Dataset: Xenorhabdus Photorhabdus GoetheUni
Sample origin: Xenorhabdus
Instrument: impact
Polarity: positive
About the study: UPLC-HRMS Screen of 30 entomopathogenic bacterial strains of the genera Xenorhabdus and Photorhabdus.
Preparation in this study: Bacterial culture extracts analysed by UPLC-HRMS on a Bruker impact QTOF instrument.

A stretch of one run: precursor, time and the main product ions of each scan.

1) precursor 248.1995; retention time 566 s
**Dominant [> 33 %]** 248.203 154.072 135.114 131.084 130.064 120.079 118.064 117.068 114.089 105.067 97.063
**Intermediate [8–33 %]** 230.190 153.124 133.101 119.084 109.100 106.074 100.076

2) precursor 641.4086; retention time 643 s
**Dominant [> 33 %]** 641.409 630.920 630.424 557.360 556.857 396.284 283.201 170.118 142.121
**Intermediate [8–33 %]** 631.425 546.864 546.366 545.867 500.315 397.289 368.290 286.176 199.181

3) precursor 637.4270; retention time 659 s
**Dominant [> 33 %]** 637.428 546.369 545.866 410.299 297.216 184.133 156.136
**Intermediate [8–33 %]** 592.404 583.386 581.382 531.867 493.340 470.294 357.212 298.216 286.176 227.175 199.180

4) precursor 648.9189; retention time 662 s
**Dominant [> 33 %]** 557.360 556.856 297.216 184.133 156.137
**Intermediate [8–33 %]** 545.865 500.814 410.300 357.210 310.215 298.219 286.177 226.949 215.137 199.179 197.128 158.965 143.078

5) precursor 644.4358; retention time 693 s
**Dominant [> 33 %]** 644.435 545.867 311.232 198.149 170.154
**Intermediate [8–33 %]** 606.423 583.383 546.867 546.360 532.870 507.352 424.318 357.212 312.233 310.212 286.174 268.161 226.950

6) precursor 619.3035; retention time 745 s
**Dominant [> 33 %]** 619.305
**Intermediate [8–33 %]** 119.084
**Minor [≤ 8 %]** 603.306 602.298 601.349 601.297 598.321 485.232 437.194 337.307 312.168 311.163 304.261 216.922 173.060 133.064 120.086 117.089

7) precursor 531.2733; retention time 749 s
**Dominant [> 33 %]** 119.084
**Intermediate [8–33 %]** 141.112 133.064 120.087
**Minor [≤ 8 %]** 263.128 112.086

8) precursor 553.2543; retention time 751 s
**Dominant [> 33 %]** 553.254 119.084
**Intermediate [8–33 %]** 120.087
**Minor [≤ 8 %]** 534.270 532.276 419.184 398.208 371.229 353.266 264.130 263.128 226.951 172.119 158.964 135.079 133.063 111.043 103.025

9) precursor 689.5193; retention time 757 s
**Dominant [> 33 %]** 355.272 354.269 353.266
**Intermediate [8–33 %]** 360.243 359.746 359.244 313.273
**Minor [≤ 8 %]** 525.383 524.886 524.383 479.251 360.744 356.275 331.284 239.237

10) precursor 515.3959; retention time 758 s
**Dominant [> 33 %]** 350.760 350.258
**Intermediate [8–33 %]** 351.260 185.079
**Minor [≤ 8 %]** 515.394 387.242 380.201 359.262 352.252 350.293 231.144

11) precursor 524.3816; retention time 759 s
**Dominant [> 33 %]** 359.243 239.237
**Intermediate [8–33 %]** 479.252 405.215 360.742 360.242 359.747 327.202 313.273 240.130 109.100 95.083
**Minor [≤ 8 %]** 480.256 358.246 357.746 331.282 314.276 129.986

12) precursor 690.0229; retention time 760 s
**Dominant [> 33 %]** 360.240 359.245 355.272 354.270 353.267 313.274 226.951
**Intermediate [8–33 %]** 479.254 361.240 360.745 359.748 356.276 331.286 295.120 240.128 239.236 119.083 95.083
